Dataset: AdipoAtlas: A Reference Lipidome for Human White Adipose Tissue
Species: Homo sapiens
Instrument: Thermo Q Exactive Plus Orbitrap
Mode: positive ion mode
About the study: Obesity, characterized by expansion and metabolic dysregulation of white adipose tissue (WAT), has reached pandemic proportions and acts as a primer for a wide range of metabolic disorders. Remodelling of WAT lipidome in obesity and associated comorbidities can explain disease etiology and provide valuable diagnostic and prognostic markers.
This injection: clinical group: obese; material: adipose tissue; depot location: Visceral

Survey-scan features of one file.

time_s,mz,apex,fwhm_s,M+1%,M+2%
1067,731.605,5.4e7,12,46,11
1069,760.584,7.8e8,15,47,12
1069,734.569,2.2e8,13,43,10
1069,782.566,1.6e7,26,48,-
1069,184.073,1.0e7,11,-,-
1074,158.027,1.3e7,10,-,-
1078,810.600,1.6e8,12,51,13
1078,757.621,1.0e7,13,-,-
1081,158.027,1.4e7,16,-,-
1082,836.615,6.4e6,23,52,-
1089,768.553,1.2e7,10,49,13
1094,786.600,2.6e8,15,48,13
1095,808.582,2.2e7,16,50,-
1097,158.027,1.4e7,3,7,5
1098,158.027,1.4e7,7,-,-
1102,523.472,1.5e7,9,34,-
1103,563.464,9.2e6,10,37,8
1104,100.076,6.9e6,15,-,-
1105,558.509,1.3e7,10,38,7
1106,584.525,6.1e7,10,38,8
1106,549.488,3.6e7,9,38,7
1106,589.480,3.5e7,11,39,7
1106,313.273,6.5e6,10,21,-
1108,100.076,6.5e6,6,-,-
1110,550.556,6.5e6,10,40,8
1111,158.027,1.4e7,8,7,-
1112,766.571,7.4e6,12,-,-
1115,158.027,1.3e7,3,-,-
1115,100.076,7.3e6,4,-,-
1116,744.590,5.6e7,16,47,-
1116,812.616,3.0e7,14,52,14
1116,718.574,2.4e7,14,47,10
1116,794.605,1.4e7,13,51,12
1116,774.600,1.0e7,13,47,13
1118,100.076,6.9e6,4,-,-
1121,575.503,1.9e7,9,36,8
1121,601.519,7.2e6,10,40,11
1121,610.540,7.6e7,10,41,8
1121,636.556,4.5e7,10,46,9
1121,615.496,3.8e7,13,41,8
1121,641.511,2.3e7,12,44,11
1121,752.558,2.2e7,10,47,12
1121,702.543,7.6e6,11,-,-
1122,214.089,2.2e8,194,-,-
1123,158.027,1.4e7,9,7,5
1125,746.606,2.1e7,19,-,-
1125,772.622,6.5e6,14,50,14
1126,747.609,9.3e6,19,28,5
1129,158.027,1.4e7,4,7,5
1131,720.590,1.0e7,17,42,10
1131,771.609,7.0e6,16,-,-
1131,100.076,6.7e6,15,-,-
1134,770.605,1.5e7,18,-,-
1139,100.076,6.2e6,4,-,-
1141,158.027,1.5e7,13,-,-
1144,811.668,3.0e7,13,52,13
1144,833.650,8.2e6,10,50,13
1145,100.076,7.2e6,5,-,-
1149,158.027,1.5e7,7,-,-
1150,759.637,5.7e7,11,47,12
1151,788.616,1.5e8,14,49,13
1151,763.603,1.2e7,15,-,-
1151,781.619,9.5e6,14,47,11
1151,100.076,8.5e6,8,-,-
1155,785.652,2.6e7,12,49,13
1155,762.600,2.5e7,14,-,-
1155,810.597,1.5e7,20,49,10
1166,100.076,6.8e6,5,-,-
1167,158.027,1.4e7,10,-,-
1172,643.527,2.2e7,16,46,-
1173,100.076,6.7e6,4,-,-
1177,577.519,7.9e7,10,39,8
1177,638.571,7.3e7,11,42,13
1177,641.581,6.1e7,11,41,-
1177,613.559,6.0e7,10,-,-
1177,617.511,4.6e7,16,-,-
1177,603.534,2.5e7,10,42,12
1177,606.544,2.0e7,10,42,6
1177,646.537,1.9e7,15,42,8
1177,551.503,1.6e7,9,38,7
1178,158.027,1.5e7,7,-,-
1179,612.556,1.5e8,10,-,-
1179,339.289,1.9e7,10,20,-
1179,618.515,1.9e7,15,-,-
1179,586.540,1.7e7,10,38,7
1179,313.273,1.6e7,10,22,2
1179,614.562,1.3e7,10,-,-
1180,100.076,7.0e6,5,-,-
1184,578.587,2.3e7,8,41,-
1184,100.076,7.2e6,5,-,-
1186,158.027,1.4e7,6,-,-
1189,773.652,8.9e6,13,51,13
1189,100.076,6.6e6,5,-,-
1194,799.668,7.3e6,23,51,15
1195,144.982,7.4e6,171,-,-
1195,668.595,8.1e6,9,46,10
1196,214.090,2.3e8,108,-,-
1196,158.027,1.7e7,9,-,-
1200,100.076,6.6e6,18,-,-
1201,158.027,1.5e7,5,-,-
1206,813.684,9.3e7,15,53,14
1206,835.666,2.4e7,16,52,13
1208,158.027,1.5e7,10,-,-
1212,100.076,7.5e6,11,-,-
1220,158.027,1.6e7,9,7,5
1221,787.668,8.6e7,13,50,13
1221,809.650,1.8e7,17,48,12
1223,100.076,6.6e6,7,-,-
1232,158.027,1.6e7,18,-,-
1237,632.634,1.1e7,10,46,11
1244,645.542,9.7e6,10,45,-
1244,640.587,6.8e6,10,40,8
1249,158.027,1.6e7,5,-,-
1250,606.618,1.3e7,10,43,9
1253,158.027,1.6e7,8,-,-
1254,670.610,7.4e6,10,50,12
1255,801.684,1.7e7,16,49,14
1259,158.027,1.6e7,3,-,-
1260,100.076,7.2e6,35,-,-
1262,158.027,1.6e7,2,-,-
1264,144.982,6.9e6,6,-,-
1268,158.027,1.7e7,3,7,-
1268,214.090,2.4e8,14,-,-
1269,144.982,6.8e6,15,-,-
1269,670.610,7.1e6,12,-,-
1271,100.076,6.5e6,10,-,-
1273,158.027,1.8e7,8,-,-
1275,100.076,7.0e6,8,-,-
1279,158.027,1.5e7,2,-,-
1280,214.090,2.3e8,4,-,-
1284,815.699,3.2e7,16,52,14
1284,100.076,6.7e6,8,-,-
1286,837.681,1.1e7,15,50,15
1289,214.090,2.3e8,10,-,-
1289,158.027,1.6e7,5,7,-
1292,144.982,6.6e6,17,-,-
1292,100.076,6.4e6,2,-,-
1299,100.076,6.9e6,7,-,-
1300,214.090,2.4e8,7,-,-
1300,216.085,1.1e7,219,-,-
1307,214.090,2.3e8,3,-,-
1308,158.027,1.6e7,6,-,-
1312,158.027,1.6e7,3,-,-
1315,214.090,2.4e8,19,-,-
1317,158.027,1.7e7,6,-,-
1323,198.185,1.4e7,875,-,-
1323,100.076,8.3e6,17,-,-
1326,158.027,1.8e7,9,6,-
1328,100.076,7.9e6,11,-,-
1333,158.027,1.8e7,10,-,-
1338,100.076,6.4e6,7,-,-
1340,214.090,2.6e8,19,-,-
1342,686.642,6.8e6,9,47,12
1346,100.076,6.7e6,7,-,-
1353,100.076,6.4e6,6,-,-
1356,214.090,2.6e8,6,-,-
1356,216.085,1.2e7,57,-,-
1361,214.090,2.6e8,4,-,-
1367,100.076,7.2e6,11,-,-
1371,214.090,2.5e8,7,-,-
1376,214.090,2.5e8,2,-,-
1376,158.027,1.8e7,2,7,-
1381,158.027,1.8e7,4,-,-
1382,214.090,2.5e8,7,-,-
1384,100.076,7.7e6,15,-,-
1384,771.646,6.2e6,9,49,14
1384,792.707,1.7e7,11,-,-
1384,766.691,1.7e7,7,52,13
1384,797.662,6.7e6,13,53,16
1384,740.676,6.3e6,7,50,13
1386,793.710,9.4e6,11,-,-
1387,818.722,2.0e7,9,58,15
1387,823.678,8.0e6,10,61,17
1392,214.090,2.7e8,13,-,-
1392,158.027,1.8e7,6,-,-
1394,844.738,1.1e7,15,65,17
1397,100.076,6.4e6,6,10,-
1398,158.027,1.9e7,5,-,-
1399,896.769,6.7e6,10,69,-
1401,870.754,9.2e6,16,-,-
1402,214.090,2.6e8,8,-,-
1402,158.027,1.8e7,7,-,-
1415,158.027,1.8e7,6,-,-
1416,820.738,6.5e7,9,55,17
1416,794.722,4.5e7,7,52,14
1416,825.693,7.8e6,12,56,17
1420,846.754,7.1e7,9,59,18
1420,851.709,9.0e6,9,58,20
1420,768.707,8.8e6,7,55,15
1423,214.090,2.8e8,28,-,-
1423,158.027,2.0e7,11,-,-
1424,898.785,2.7e7,9,64,20
1424,872.769,5.2e7,12,61,19
1425,100.076,7.0e6,8,-,-
1428,877.725,9.1e6,13,62,18
1430,100.076,6.3e6,4,-,-
1435,158.027,1.9e7,6,7,5
1437,214.090,2.7e8,3,-,-
1440,924.801,8.2e6,8,63,24
1440,100.076,6.6e6,8,-,-
